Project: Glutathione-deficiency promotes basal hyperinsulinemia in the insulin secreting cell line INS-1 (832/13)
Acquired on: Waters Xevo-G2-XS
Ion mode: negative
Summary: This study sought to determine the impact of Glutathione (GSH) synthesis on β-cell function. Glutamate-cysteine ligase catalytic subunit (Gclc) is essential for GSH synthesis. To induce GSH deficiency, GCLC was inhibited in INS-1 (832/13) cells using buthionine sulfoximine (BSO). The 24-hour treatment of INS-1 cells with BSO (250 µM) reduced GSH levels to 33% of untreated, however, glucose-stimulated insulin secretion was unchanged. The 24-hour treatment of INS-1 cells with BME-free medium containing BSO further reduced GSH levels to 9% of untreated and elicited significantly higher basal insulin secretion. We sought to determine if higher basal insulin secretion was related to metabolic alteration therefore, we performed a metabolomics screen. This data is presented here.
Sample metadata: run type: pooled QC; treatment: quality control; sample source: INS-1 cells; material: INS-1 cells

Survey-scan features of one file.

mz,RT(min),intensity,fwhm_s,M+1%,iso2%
403.362,7.06,8.2e3,2,-,-
666.040,7.06,6.0e3,4,26,-
384.985,7.06,5.6e4,3,9,-
809.158,7.06,4.4e4,2,25,6
607.336,7.06,3.6e4,4,-,-
300.354,7.06,1.2e4,2,-,-
610.712,7.06,8.4e3,1,-,-
609.190,7.06,6.5e3,2,-,-
333.058,7.07,3.3e4,3,11,-
710.049,7.07,1.5e4,3,24,-
526.107,7.07,1.0e4,3,21,-
837.402,7.07,8.5e3,3,94,-
362.005,7.07,8.0e3,4,-,-
762.031,7.07,6.2e3,4,-,-
441.968,7.09,9.7e3,2,27,-
954.058,7.09,9.7e3,3,-,-
220.879,7.09,8.0e3,3,-,-
293.134,7.09,7.2e3,4,-,-
478.788,7.09,6.6e3,2,-,-
642.893,7.09,6.1e3,2,-,-
480.962,7.09,7.6e4,3,13,-
158.924,7.09,3.1e4,2,-,-
260.872,7.09,2.5e4,3,-,-
298.859,7.09,1.5e4,3,-,-
464.951,7.09,1.3e4,2,-,-
316.867,7.09,1.0e4,2,-,-
462.950,7.09,8.7e3,2,-,-
584.906,7.09,7.4e3,2,-,-
345.008,7.09,7.3e3,4,-,-
421.201,7.10,5.0e4,2,-,-
671.010,7.10,3.5e4,3,19,-
421.366,7.10,1.4e4,2,-,-
211.002,7.10,6.0e3,4,-,-
540.927,7.10,6.0e3,3,-,-
606.525,7.10,4.8e4,2,-,-
707.031,7.10,3.2e4,3,22,-
689.019,7.10,2.5e4,2,21,10
129.018,7.10,2.4e4,3,8,-
173.008,7.10,2.2e4,2,-,-
389.049,7.10,1.7e4,2,14,-
